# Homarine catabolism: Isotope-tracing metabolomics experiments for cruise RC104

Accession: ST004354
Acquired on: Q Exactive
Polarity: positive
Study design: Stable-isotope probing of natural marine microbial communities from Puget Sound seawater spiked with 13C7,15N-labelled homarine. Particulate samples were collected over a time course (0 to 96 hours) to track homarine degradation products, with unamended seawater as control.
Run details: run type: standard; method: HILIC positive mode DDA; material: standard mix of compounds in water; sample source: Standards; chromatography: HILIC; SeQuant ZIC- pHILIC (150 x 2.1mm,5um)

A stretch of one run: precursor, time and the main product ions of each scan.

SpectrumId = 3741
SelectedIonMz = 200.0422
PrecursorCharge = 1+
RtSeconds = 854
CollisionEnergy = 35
#|peak_mz|rel. int.
1|50.947|19
2|69.071|20
3|72.041|22
4|74.102|24
5|113.108|47
6|117.981|21
7|132.966|26
8|136.000|56
9|150.977|79
10|152.974|41
11|154.010|68
12|159.016|37
13|168.988|29
14|174.985|31
15|176.951|44
16|176.981|100
17|176.989|29
18|177.026|97
19|194.987|93
$$$$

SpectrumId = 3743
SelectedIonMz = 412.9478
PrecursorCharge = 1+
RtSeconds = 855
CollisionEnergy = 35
#|peak_mz|rel. int.
1|69.930|8
2|69.980|9
3|70.074|11
4|72.886|9
5|72.984|9
6|75.972|8
7|208.967|12
8|214.242|42
9|214.255|100
10|252.978|19
11|256.937|9
12|275.994|12
13|301.987|46
14|371.367|10
15|384.951|14
$$$$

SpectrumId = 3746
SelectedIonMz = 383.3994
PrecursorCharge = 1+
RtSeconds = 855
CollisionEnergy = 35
#|peak_mz|rel. int.
1|52.945|29
2|70.070|24
3|129.956|36
4|246.996|32
5|248.720|29
6|248.948|33
7|254.055|29
8|266.957|100
9|267.958|31
10|282.936|61
11|292.938|33
12|308.937|48
13|320.656|29
14|331.952|34
$$$$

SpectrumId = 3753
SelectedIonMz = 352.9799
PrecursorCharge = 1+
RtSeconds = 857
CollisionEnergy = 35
#|peak_mz|rel. int.
1|67.081|29
2|110.143|24
3|117.026|22
4|117.031|23
5|146.016|25
6|150.008|26
7|192.990|100
8|211.001|56
9|216.006|73
10|234.016|77
11|239.022|28
12|285.741|26
13|302.284|29
14|308.889|42
15|312.363|24
16|326.887|85
$$$$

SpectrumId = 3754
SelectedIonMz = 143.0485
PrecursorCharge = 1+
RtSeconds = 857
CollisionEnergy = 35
#|peak_mz|rel. int.
1|60.958|6
2|76.001|5
3|78.998|5
4|97.008|23
5|100.113|11
6|118.035|6
7|120.024|100
8|137.074|4
9|138.035|10
$$$$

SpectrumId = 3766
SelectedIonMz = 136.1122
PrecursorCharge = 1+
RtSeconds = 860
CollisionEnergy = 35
#|peak_mz|rel. int.
1|121.089|2
2|136.112|100
$$$$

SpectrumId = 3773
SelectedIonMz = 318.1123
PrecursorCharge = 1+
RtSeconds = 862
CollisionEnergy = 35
#|peak_mz|rel. int.
1|69.083|3
2|72.891|3
3|92.010|3
4|128.056|5
5|201.007|6
6|204.201|4
7|219.018|13
8|230.034|8
9|248.044|48
10|254.033|25
11|268.049|7
12|268.946|10
13|270.064|19
14|272.043|17
15|272.080|20
16|286.060|8
17|288.076|17
18|290.091|73
19|292.923|8
20|294.937|21
21|295.096|79
22|313.107|100
23|318.112|17
$$$$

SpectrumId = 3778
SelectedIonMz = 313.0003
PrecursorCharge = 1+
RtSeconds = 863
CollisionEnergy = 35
#|peak_mz|rel. int.
1|66.961|9
2|75.882|8
3|83.973|7
4|91.055|100
5|91.096|8
6|134.999|12
7|149.024|28
8|153.010|13
9|158.015|23
10|176.026|19
11|192.043|8
12|193.134|16
13|199.032|10
14|199.042|11
15|220.024|21
16|220.037|15
17|271.930|10
18|274.977|10
19|286.907|56
20|289.926|14
21|289.941|27
22|304.918|53
$$$$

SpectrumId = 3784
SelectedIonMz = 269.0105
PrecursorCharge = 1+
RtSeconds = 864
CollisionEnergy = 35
#|peak_mz|rel. int.
1|51.961|12
2|75.982|11
3|76.893|11
4|128.954|50
5|134.999|31
6|153.009|55
7|158.015|60
8|176.026|100
9|181.031|37
10|189.783|12
11|192.020|12
12|194.220|12
13|199.041|42
14|218.043|59
15|256.774|11
$$$$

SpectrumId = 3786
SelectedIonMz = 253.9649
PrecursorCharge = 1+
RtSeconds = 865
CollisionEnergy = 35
#|peak_mz|rel. int.
1|51.041|2
2|78.100|2
3|85.104|2
4|107.011|3
5|126.865|2
6|158.119|2
7|178.918|2
8|208.967|3
9|212.938|89
10|222.218|2
11|227.015|3
12|230.949|100
13|236.021|2
14|248.946|28
15|253.965|16
$$$$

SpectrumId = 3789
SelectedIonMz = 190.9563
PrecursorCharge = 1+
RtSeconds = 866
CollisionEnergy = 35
#|peak_mz|rel. int.
1|61.886|5
2|79.055|7
3|108.905|11
4|115.048|5
5|116.071|8
6|117.074|8
7|128.991|6
8|140.038|6
9|158.914|7
10|190.957|100
$$$$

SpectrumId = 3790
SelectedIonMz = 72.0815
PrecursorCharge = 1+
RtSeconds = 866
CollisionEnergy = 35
#|peak_mz|rel. int.
1|55.055|22
2|56.050|1
3|57.058|8
4|72.081|100
$$$$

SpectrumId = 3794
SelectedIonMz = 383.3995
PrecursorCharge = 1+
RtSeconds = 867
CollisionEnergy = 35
#|peak_mz|rel. int.
1|63.893|5
2|71.974|6
3|75.067|5
4|88.984|6
5|115.971|6
6|129.028|6
7|151.852|6
8|193.134|8
9|212.233|7
10|214.250|100
11|248.946|8
12|249.949|7
13|266.958|23
14|267.958|9
15|282.935|13
16|290.925|14
17|308.935|11
18|313.887|7
$$$$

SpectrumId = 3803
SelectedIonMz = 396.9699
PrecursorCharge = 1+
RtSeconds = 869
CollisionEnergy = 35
#|peak_mz|rel. int.
1|72.904|22
2|72.966|28
3|83.024|21
4|92.044|21
5|145.053|19
6|192.991|28
7|211.001|33
8|216.005|29
9|218.757|100
10|230.113|24
11|234.017|23
12|242.024|21
13|275.032|23
14|325.741|26
15|326.887|66
16|344.331|25
17|368.885|32
18|370.899|61
$$$$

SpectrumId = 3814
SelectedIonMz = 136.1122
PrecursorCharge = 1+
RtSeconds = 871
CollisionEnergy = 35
#|peak_mz|rel. int.
1|121.089|2
2|136.112|100
$$$$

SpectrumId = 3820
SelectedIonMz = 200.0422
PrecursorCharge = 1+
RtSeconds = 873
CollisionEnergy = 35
#|peak_mz|rel. int.
1|53.058|14
2|82.890|12
3|113.108|29
4|132.966|24
5|134.963|21
6|136.000|44
7|150.977|44
8|152.974|21
9|154.011|37
10|159.009|17
11|159.015|67
12|176.952|30
13|176.980|100
14|177.027|69
15|194.925|30
16|194.987|52
$$$$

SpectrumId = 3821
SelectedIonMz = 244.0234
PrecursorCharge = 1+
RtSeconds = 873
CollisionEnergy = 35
#|peak_mz|rel. int.
1|67.090|8
2|69.992|9
3|70.013|11
4|100.025|28
5|118.035|28
6|128.954|11
7|144.043|9
8|179.981|48
9|197.992|100
10|198.112|12
11|202.997|15
12|215.956|21
13|215.996|12
14|220.963|8
15|221.008|21
16|226.108|12
17|226.180|14
18|233.967|13
19|238.935|23
20|238.972|18
21|239.051|9
$$$$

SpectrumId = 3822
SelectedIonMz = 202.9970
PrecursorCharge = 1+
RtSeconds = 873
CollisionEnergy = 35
#|peak_mz|rel. int.
1|62.012|4
2|71.023|3
3|72.885|3
4|75.062|3
5|82.014|15
6|100.025|83
7|117.868|3
8|118.035|58
9|127.030|3
10|128.954|71
11|141.051|4
12|144.928|10
13|156.996|11
14|157.050|5
15|161.096|13
16|179.981|53
17|179.990|7
18|180.012|9
19|197.992|100
20|202.998|5
$$$$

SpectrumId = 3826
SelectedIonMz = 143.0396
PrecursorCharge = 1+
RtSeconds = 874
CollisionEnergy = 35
#|peak_mz|rel. int.
1|69.887|3
2|69.960|4
3|72.911|3
4|95.050|6
5|96.058|3
6|97.008|17
7|100.112|3
8|118.035|4
9|120.024|100
10|137.998|4
11|138.034|7
12|143.039|6
$$$$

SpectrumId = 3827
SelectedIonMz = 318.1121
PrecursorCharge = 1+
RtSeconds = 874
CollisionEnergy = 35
#|peak_mz|rel. int.
1|72.967|4
2|77.009|3
3|99.970|4
4|132.867|4
5|201.007|8
6|219.017|7
7|230.033|12
8|248.044|40
9|254.033|21
10|268.049|8
11|268.947|9
12|270.064|19
13|270.280|4
14|272.044|8
15|272.079|17
16|272.956|4
17|286.059|6
18|288.074|18
19|289.925|14
20|290.091|83
21|290.922|4
22|292.923|5
23|294.939|22
24|295.096|68
25|307.936|5
26|312.904|9
27|313.106|100
28|318.113|13
$$$$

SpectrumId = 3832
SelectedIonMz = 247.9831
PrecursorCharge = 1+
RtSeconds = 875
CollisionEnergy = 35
#|peak_mz|rel. int.
1|61.931|5
2|69.987|6
3|70.013|5
4|94.874|5
5|104.923|5
6|154.998|98
7|173.009|40
8|178.014|100
9|189.164|9
10|196.025|7
11|198.971|16
12|198.988|7
13|201.030|7
14|202.023|8
15|203.994|9
16|206.934|50
17|216.176|51
18|221.953|7
19|224.944|56
20|242.955|9
$$$$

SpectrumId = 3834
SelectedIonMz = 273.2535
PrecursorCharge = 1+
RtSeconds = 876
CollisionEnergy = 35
#|peak_mz|rel. int.
1|51.953|31
2|118.943|34
3|206.933|33
4|208.967|43
5|227.018|30
6|250.882|33
7|264.926|35
8|268.946|100
9|271.267|33
$$$$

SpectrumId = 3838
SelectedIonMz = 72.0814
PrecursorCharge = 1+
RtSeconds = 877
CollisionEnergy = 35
#|peak_mz|rel. int.
1|53.039|1
2|55.055|20
3|56.050|1
4|57.058|8
5|72.081|100
$$$$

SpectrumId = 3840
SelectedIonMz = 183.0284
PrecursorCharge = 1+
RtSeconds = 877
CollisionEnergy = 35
#|peak_mz|rel. int.
1|96.064|2
2|110.072|7
3|118.986|2
4|135.992|2
5|136.000|3
6|136.996|75
7|153.010|3
8|154.011|3
9|155.007|100
10|160.012|27
11|166.134|4
12|178.023|46
13|183.029|2
$$$$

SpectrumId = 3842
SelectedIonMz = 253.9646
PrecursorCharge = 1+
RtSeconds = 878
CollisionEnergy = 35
#|peak_mz|rel. int.
1|50.012|3
2|65.977|3
3|164.187|3
4|178.952|3
5|182.140|3
6|212.939|95
7|215.143|16
8|215.156|15
9|230.949|100
10|241.870|3
11|248.947|28
12|253.965|14
$$$$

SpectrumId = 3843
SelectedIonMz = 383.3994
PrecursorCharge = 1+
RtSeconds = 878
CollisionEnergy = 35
#|peak_mz|rel. int.
1|64.969|24
2|69.896|23
3|70.023|20
4|72.988|19
5|92.084|22
6|147.815|20
7|151.995|21
8|174.194|20
9|175.927|25
10|193.133|25
11|216.047|100
12|216.060|88
13|249.949|31
14|260.040|20
15|266.958|54
16|267.959|33
17|282.935|35
18|290.927|40
19|292.895|27
20|310.906|27
21|316.877|20
22|334.885|31
23|334.909|29
24|346.425|25
25|381.653|24
$$$$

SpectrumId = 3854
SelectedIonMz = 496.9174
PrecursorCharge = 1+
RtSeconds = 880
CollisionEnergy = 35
#|peak_mz|rel. int.
1|51.040|31
2|116.109|41
3|168.028|33
4|186.197|34
5|189.022|33
6|249.961|33
7|266.957|100
8|346.021|44
9|353.306|43
10|381.061|37
11|394.407|36
12|437.080|39
$$$$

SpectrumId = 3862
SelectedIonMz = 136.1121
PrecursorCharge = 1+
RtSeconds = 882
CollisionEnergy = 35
#|peak_mz|rel. int.
1|121.089|2
2|136.112|100
$$$$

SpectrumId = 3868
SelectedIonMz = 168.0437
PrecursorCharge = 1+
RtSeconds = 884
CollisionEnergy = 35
#|peak_mz|rel. int.
1|63.004|3
2|75.889|3
3|84.012|6
4|100.025|3
5|101.025|3
6|102.022|79
7|118.035|3
8|119.036|3
9|120.033|63
10|121.993|6
11|122.012|37
12|124.087|3
13|125.038|5
14|131.071|4
15|140.004|6
16|140.022|21
17|143.049|7
18|144.970|6
19|145.028|100
20|162.995|3
21|163.020|13
22|163.038|32
23|168.044|12
$$$$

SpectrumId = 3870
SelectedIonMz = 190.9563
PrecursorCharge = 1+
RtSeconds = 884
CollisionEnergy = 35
#|peak_mz|rel. int.
1|76.089|9
2|82.948|8
3|107.140|8
4|116.071|13
5|117.074|12
6|148.112|9
7|152.811|8
8|190.957|100
$$$$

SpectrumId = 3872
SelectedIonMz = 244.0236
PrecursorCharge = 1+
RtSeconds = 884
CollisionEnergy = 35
#|peak_mz|rel. int.
1|82.015|4
2|100.025|38
3|118.035|35
4|179.981|48
5|197.946|2
6|197.992|100
7|202.997|24
8|214.956|5
9|215.957|22
10|221.008|22
11|226.107|3
12|226.180|3
13|232.967|4
14|233.967|20
15|238.935|14
16|238.972|20
17|244.024|4
$$$$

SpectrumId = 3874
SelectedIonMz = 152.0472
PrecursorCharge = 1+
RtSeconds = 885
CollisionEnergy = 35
#|peak_mz|rel. int.
1|58.066|17
2|59.074|23
3|69.899|1
4|76.045|1
5|129.014|1
6|135.081|1
7|152.047|100
$$$$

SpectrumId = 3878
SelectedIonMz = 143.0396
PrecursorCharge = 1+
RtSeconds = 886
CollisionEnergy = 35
#|peak_mz|rel. int.
1|60.959|3
2|72.082|3
3|78.998|4
4|95.050|3
5|97.008|21
6|100.113|6
7|102.013|2
8|102.022|2
9|120.024|100
10|138.034|12
11|143.040|8
$$$$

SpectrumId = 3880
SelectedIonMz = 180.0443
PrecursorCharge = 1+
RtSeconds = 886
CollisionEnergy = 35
#|peak_mz|rel. int.
1|56.966|62
2|77.888|3
3|97.992|29
4|100.025|8
5|116.002|57
6|118.035|8
7|134.013|100
8|134.999|16
9|139.018|7
10|152.023|26
11|153.009|17
12|156.981|6
13|156.987|11
14|157.029|16
15|158.015|7
16|174.985|52
17|174.992|9
18|175.040|3
19|176.026|11
$$$$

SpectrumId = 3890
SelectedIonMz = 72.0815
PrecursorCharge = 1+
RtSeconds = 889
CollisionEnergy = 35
#|peak_mz|rel. int.
1|53.039|1
2|55.055|20
3|56.050|1
4|57.058|8
5|72.082|100
$$$$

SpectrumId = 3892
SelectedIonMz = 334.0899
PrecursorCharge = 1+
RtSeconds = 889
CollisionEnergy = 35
#|peak_mz|rel. int.
1|216.984|7
2|275.262|7
3|288.058|100
4|304.053|9
5|305.901|16
6|306.068|78
7|310.915|19
8|311.074|17
9|328.882|7
10|328.904|27
11|328.933|9
12|329.085|12
$$$$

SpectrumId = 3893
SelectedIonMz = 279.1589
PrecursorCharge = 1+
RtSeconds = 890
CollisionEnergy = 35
#|peak_mz|rel. int.
1|57.071|12
2|69.917|9
3|76.950|9
4|116.110|8
5|149.023|100
6|166.949|10
7|212.938|15
8|232.922|14
9|232.970|15
10|234.007|9
11|250.903|18
12|250.933|29
13|250.980|77
14|252.931|51
15|257.925|11
16|268.990|11
17|273.995|11
$$$$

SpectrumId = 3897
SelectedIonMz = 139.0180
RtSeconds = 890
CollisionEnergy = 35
#|peak_mz|rel. int.
1|54.931|7
2|56.966|100
3|78.064|8
4|97.992|7
5|111.092|10
6|117.060|6
$$$$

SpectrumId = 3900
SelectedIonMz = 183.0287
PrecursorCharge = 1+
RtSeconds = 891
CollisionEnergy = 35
#|peak_mz|rel. int.
1|95.061|2
2|96.064|5
3|110.072|11
4|118.986|3
5|134.999|2
6|135.992|4
7|136.000|4
8|136.997|85
9|139.106|3
10|153.010|3
11|154.010|6
12|155.007|100
13|160.012|33
14|166.134|5
15|178.023|54
16|183.029|4
$$$$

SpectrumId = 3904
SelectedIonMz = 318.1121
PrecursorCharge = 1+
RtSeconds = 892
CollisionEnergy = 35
#|peak_mz|rel. int.
1|72.902|5
2|201.007|9
3|219.018|7
4|230.033|13
5|248.044|43
6|254.033|22
7|268.049|7
8|268.946|7
9|270.064|16
10|271.915|6
11|272.044|10
12|272.079|8
13|277.086|5
14|286.060|6
15|288.075|17
16|288.924|7
17|289.924|25
18|290.090|68
19|290.921|5
20|294.895|8
21|294.924|11
22|294.939|13
23|295.096|66
24|307.936|9
25|312.903|10
26|312.940|6
27|313.107|100
28|318.113|14
$$$$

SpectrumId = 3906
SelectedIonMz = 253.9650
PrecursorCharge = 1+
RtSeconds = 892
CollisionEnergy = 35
#|peak_mz|rel. int.
1|72.928|4
2|154.010|10
3|159.016|5
4|177.026|8
5|212.938|87
6|230.949|100
7|231.000|6
8|248.947|26
9|253.965|12
$$$$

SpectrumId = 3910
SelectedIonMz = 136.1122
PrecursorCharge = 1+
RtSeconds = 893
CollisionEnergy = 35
#|peak_mz|rel. int.
1|121.089|2
2|136.112|100
$$$$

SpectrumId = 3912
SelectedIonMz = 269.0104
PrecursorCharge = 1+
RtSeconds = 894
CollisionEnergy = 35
#|peak_mz|rel. int.
1|52.982|23
2|69.909|19
3|83.063|19
4|91.942|21
5|128.954|48
6|132.966|25
7|134.999|56
8|150.977|81
9|153.010|49
10|158.015|50
11|176.025|100
12|181.031|41
13|190.214|28
14|210.774|21
15|222.961|77
16|224.095|21
17|227.009|22
18|245.977|21
$$$$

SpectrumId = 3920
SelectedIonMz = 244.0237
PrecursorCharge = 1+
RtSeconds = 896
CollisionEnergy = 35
#|peak_mz|rel. int.
1|50.037|2
2|64.885|2
3|82.014|3
4|100.025|32
5|118.035|21
6|149.003|2
7|179.981|36
8|197.992|100
9|202.997|26
10|214.119|3
11|214.955|4
12|215.957|14
13|215.986|5
14|216.138|3
15|221.008|20
16|226.108|3
17|226.181|7
18|232.080|3
19|232.967|3
20|233.968|16
21|238.935|15
22|238.973|13
23|244.024|4
$$$$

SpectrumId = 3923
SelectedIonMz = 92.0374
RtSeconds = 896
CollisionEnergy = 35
#|peak_mz|rel. int.
1|51.932|8
2|52.019|100
3|65.027|16
4|67.905|7
5|69.992|7
6|70.018|7
7|70.972|7
8|72.911|9
9|72.938|7
10|72.957|12
$$$$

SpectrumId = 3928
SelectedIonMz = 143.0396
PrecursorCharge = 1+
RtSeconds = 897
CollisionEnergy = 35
#|peak_mz|rel. int.
1|60.958|4
2|62.073|2
3|69.909|2
4|75.927|2
5|75.986|3
6|78.998|4
7|95.050|3
8|97.008|19
9|100.112|6
10|120.024|100
11|137.998|3
12|138.034|8
13|143.040|7
$$$$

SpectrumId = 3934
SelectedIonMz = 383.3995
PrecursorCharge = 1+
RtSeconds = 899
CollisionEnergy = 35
#|peak_mz|rel. int.
1|66.933|53
2|72.922|73
3|76.000|55
4|82.093|64
5|120.005|52
6|174.831|54
7|177.046|61
8|193.134|70
9|266.958|100
10|275.299|75
11|290.927|81
12|310.905|63
$$$$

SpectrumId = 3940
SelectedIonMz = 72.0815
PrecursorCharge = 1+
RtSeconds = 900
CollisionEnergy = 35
#|peak_mz|rel. int.
1|55.055|22
2|56.050|1
3|57.058|7
4|72.082|100
$$$$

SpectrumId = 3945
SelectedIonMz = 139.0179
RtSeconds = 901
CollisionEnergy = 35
#|peak_mz|rel. int.
1|56.966|100
2|72.896|11
3|72.901|11
4|97.992|18
5|116.002|24
6|128.836|12
7|134.013|14
$$$$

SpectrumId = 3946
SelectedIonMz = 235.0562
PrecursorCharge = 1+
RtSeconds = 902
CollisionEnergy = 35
#|peak_mz|rel. int.
1|57.905|8
2|59.894|8
3|70.026|9
4|72.974|7
5|76.088|9
6|80.979|9
7|82.972|9
8|100.025|81
9|105.112|9
10|115.025|11
11|115.048|9
12|118.035|58
13|133.035|11
14|134.999|13
15|143.019|26
16|145.035|39
17|153.010|19
18|158.016|14
19|161.030|25
20|163.045|34
21|168.051|83
22|186.061|37
23|193.954|10
24|211.965|18
25|212.041|78
26|230.051|100
$$$$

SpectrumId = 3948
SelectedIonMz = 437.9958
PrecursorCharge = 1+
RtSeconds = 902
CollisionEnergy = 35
#|peak_mz|rel. int.
1|89.060|59
2|182.869|44
3|206.002|41
4|239.149|49
5|274.961|100
6|340.672|53
7|352.908|51
8|371.450|51
$$$$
